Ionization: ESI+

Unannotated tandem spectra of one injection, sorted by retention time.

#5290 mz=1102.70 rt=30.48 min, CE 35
- <peak mz="339.19" i="0.069"/>
- <peak mz="485.32" i="0.243"/>
- <peak mz="486.28" i="0.144"/>
- <peak mz="504.35" i="0.053"/>
- <peak mz="514.34" i="0.031"/>
- <peak mz="536.30" i="0.031"/>
- <peak mz="598.31" i="0.031"/>
- <peak mz="607.26" i="0.102"/>
- <peak mz="647.21" i="0.290"/>
- <peak mz="648.25" i="0.115"/>
- <peak mz="665.28" i="1.000"/>
- <peak mz="666.30" i="0.379"/>
- <peak mz="834.09" i="0.046"/>
- <peak mz="891.40" i="0.064"/>
- <peak mz="892.35" i="0.125"/>
- <peak mz="893.44" i="0.033"/>
- <peak mz="970.52" i="0.043"/>
- <peak mz="971.50" i="0.053"/>
- <peak mz="988.37" i="0.039"/>
- <peak mz="1043.34" i="0.113"/>
- <peak mz="1044.49" i="0.141"/>
- <peak mz="1083.59" i="0.189"/>
- <peak mz="1084.60" i="0.255"/>

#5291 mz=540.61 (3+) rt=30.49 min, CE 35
- <peak mz="206.42" i="0.219"/>
- <peak mz="368.94" i="0.509"/>
- <peak mz="389.22" i="0.140"/>
- <peak mz="390.38" i="0.126"/>
- <peak mz="404.82" i="0.179"/>
- <peak mz="406.83" i="0.310"/>
- <peak mz="428.37" i="0.158"/>
- <peak mz="432.09" i="0.077"/>
- <peak mz="441.37" i="0.312"/>
- <peak mz="470.93" i="0.160"/>
- <peak mz="482.44" i="0.317"/>
- <peak mz="521.25" i="0.128"/>
- <peak mz="522.38" i="0.708"/>
- <peak mz="523.36" i="0.575"/>
- <peak mz="529.34" i="0.553"/>
- <peak mz="626.38" i="0.209"/>
- <peak mz="736.11" i="1.000"/>

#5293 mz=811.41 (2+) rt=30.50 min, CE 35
- <peak mz="666.19" i="0.119"/>
- <peak mz="666.90" i="0.035"/>
- <peak mz="680.21" i="0.469"/>
- <peak mz="680.97" i="0.123"/>
- <peak mz="722.82" i="0.126"/>
- <peak mz="723.52" i="0.034"/>
- <peak mz="728.40" i="0.048"/>
- <peak mz="736.73" i="1.000"/>
- <peak mz="737.50" i="0.307"/>
- <peak mz="788.22" i="0.201"/>
- <peak mz="788.96" i="0.076"/>
- <peak mz="793.19" i="0.038"/>
- <peak mz="794.02" i="0.060"/>
- <peak mz="801.77" i="0.032"/>
- <peak mz="995.40" i="0.036"/>
- <peak mz="1065.55" i="0.055"/>
- <peak mz="1066.60" i="0.055"/>
- <peak mz="1164.48" i="0.120"/>
- <peak mz="1165.55" i="0.190"/>
- <peak mz="1166.57" i="0.043"/>
- <peak mz="1222.49" i="0.053"/>

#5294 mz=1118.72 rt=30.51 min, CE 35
- <peak mz="572.34" i="0.249"/>
- <peak mz="663.62" i="0.120"/>
- <peak mz="1006.19" i="0.121"/>
- <peak mz="1008.94" i="0.172"/>
- <peak mz="1072.34" i="1.000"/>
- <peak mz="1074.10" i="0.484"/>
- <peak mz="1091.15" i="0.114"/>

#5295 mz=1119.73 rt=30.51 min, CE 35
- <peak mz="539.99" i="1.000"/>
- <peak mz="697.47" i="0.575"/>
- <peak mz="911.48" i="0.669"/>
- <peak mz="1061.46" i="0.817"/>
- <peak mz="1087.33" i="0.516"/>
- <peak mz="1091.22" i="0.409"/>

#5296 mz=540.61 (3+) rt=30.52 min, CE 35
- <peak mz="227.35" i="0.068"/>
- <peak mz="259.18" i="0.379"/>
- <peak mz="261.24" i="0.076"/>
- <peak mz="271.23" i="0.118"/>
- <peak mz="313.16" i="0.057"/>
- <peak mz="381.64" i="0.166"/>
- <peak mz="422.27" i="0.182"/>
- <peak mz="442.38" i="0.130"/>
- <peak mz="444.09" i="0.083"/>
- <peak mz="450.38" i="0.154"/>
- <peak mz="466.10" i="0.109"/>
- <peak mz="469.10" i="0.211"/>
- <peak mz="471.55" i="0.061"/>
- <peak mz="480.75" i="0.340"/>
- <peak mz="482.33" i="0.249"/>
- <peak mz="495.29" i="0.130"/>
- <peak mz="504.29" i="0.112"/>
- <peak mz="505.28" i="0.170"/>
- <peak mz="509.03" i="0.323"/>
- <peak mz="522.30" i="1.000"/>
- <peak mz="523.49" i="0.291"/>
- <peak mz="736.48" i="0.213"/>
- <peak mz="848.28" i="0.089"/>

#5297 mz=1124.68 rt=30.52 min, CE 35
- <peak mz="994.57" i="0.049"/>
- <peak mz="995.54" i="0.072"/>
- <peak mz="1038.67" i="0.037"/>
- <peak mz="1065.61" i="0.723"/>
- <peak mz="1066.60" i="1.000"/>
- <peak mz="1096.59" i="0.034"/>
- <peak mz="1105.67" i="0.164"/>
- <peak mz="1106.63" i="0.263"/>

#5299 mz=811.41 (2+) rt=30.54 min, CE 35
- <peak mz="666.16" i="0.140"/>
- <peak mz="666.88" i="0.036"/>
- <peak mz="680.16" i="0.497"/>
- <peak mz="680.91" i="0.151"/>
- <peak mz="722.83" i="0.104"/>
- <peak mz="723.58" i="0.035"/>
- <peak mz="727.73" i="0.037"/>
- <peak mz="736.09" i="0.031"/>
- <peak mz="736.70" i="1.000"/>
- <peak mz="737.50" i="0.277"/>
- <peak mz="787.83" i="0.063"/>
- <peak mz="788.61" i="0.182"/>
- <peak mz="793.44" i="0.040"/>
- <peak mz="794.05" i="0.067"/>
- <peak mz="801.76" i="0.053"/>
- <peak mz="994.35" i="0.031"/>
- <peak mz="1065.51" i="0.065"/>
- <peak mz="1066.49" i="0.073"/>
- <peak mz="1164.55" i="0.116"/>
- <peak mz="1165.54" i="0.141"/>
- <peak mz="1166.65" i="0.042"/>
- <peak mz="1221.55" i="0.057"/>
- <peak mz="1222.58" i="0.070"/>

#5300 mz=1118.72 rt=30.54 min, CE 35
- <peak mz="477.19" i="0.112"/>
- <peak mz="583.38" i="0.123"/>
- <peak mz="647.31" i="0.128"/>
- <peak mz="668.15" i="0.174"/>
- <peak mz="786.96" i="1.000"/>
- <peak mz="833.98" i="0.628"/>
- <peak mz="956.37" i="0.168"/>
- <peak mz="1082.30" i="0.277"/>

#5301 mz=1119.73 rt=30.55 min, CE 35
- <peak mz="520.50" i="0.522"/>
- <peak mz="811.00" i="0.425"/>
- <peak mz="866.71" i="0.131"/>
- <peak mz="1057.66" i="0.091"/>
- <peak mz="1061.66" i="0.131"/>
- <peak mz="1083.86" i="1.000"/>

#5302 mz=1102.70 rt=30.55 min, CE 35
- <peak mz="339.12" i="0.095"/>
- <peak mz="391.27" i="0.034"/>
- <peak mz="485.28" i="0.185"/>
- <peak mz="486.24" i="0.208"/>
- <peak mz="504.21" i="0.035"/>
- <peak mz="514.33" i="0.062"/>
- <peak mz="536.24" i="0.045"/>
- <peak mz="607.26" i="0.094"/>
- <peak mz="608.40" i="0.066"/>
- <peak mz="647.31" i="0.258"/>
- <peak mz="648.28" i="0.243"/>
- <peak mz="665.21" i="1.000"/>
- <peak mz="666.31" i="0.732"/>
- <peak mz="745.55" i="0.034"/>
- <peak mz="834.41" i="0.032"/>
- <peak mz="874.41" i="0.043"/>
- <peak mz="875.60" i="0.034"/>
- <peak mz="891.30" i="0.059"/>
- <peak mz="892.41" i="0.106"/>
- <peak mz="893.45" i="0.063"/>
- <peak mz="970.64" i="0.043"/>
- <peak mz="971.44" i="0.071"/>
- <peak mz="988.52" i="0.038"/>
- <peak mz="989.57" i="0.047"/>
- <peak mz="1043.41" i="0.132"/>
- <peak mz="1044.49" i="0.202"/>
- <peak mz="1083.47" i="0.144"/>
- <peak mz="1084.61" i="0.466"/>

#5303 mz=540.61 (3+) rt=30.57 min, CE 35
- <peak mz="182.41" i="0.058"/>
- <peak mz="227.15" i="0.135"/>
- <peak mz="280.17" i="0.083"/>
- <peak mz="297.89" i="0.175"/>
- <peak mz="311.15" i="0.046"/>
- <peak mz="315.21" i="0.128"/>
- <peak mz="342.13" i="0.086"/>
- <peak mz="379.52" i="0.083"/>
- <peak mz="462.56" i="0.180"/>
- <peak mz="464.00" i="0.033"/>
- <peak mz="466.13" i="0.286"/>
- <peak mz="472.15" i="0.200"/>
- <peak mz="481.15" i="0.282"/>
- <peak mz="483.16" i="0.047"/>
- <peak mz="497.08" i="0.178"/>
- <peak mz="498.28" i="0.033"/>
- <peak mz="499.01" i="0.101"/>
- <peak mz="503.64" i="0.080"/>
- <peak mz="511.38" i="0.061"/>
- <peak mz="512.33" i="0.044"/>
- <peak mz="513.07" i="0.251"/>
- <peak mz="521.91" i="0.137"/>
- <peak mz="522.60" i="0.218"/>
- <peak mz="531.46" i="0.195"/>
- <peak mz="736.44" i="1.000"/>
- <peak mz="744.93" i="0.193"/>
- <peak mz="812.06" i="0.161"/>
- <peak mz="872.57" i="0.138"/>
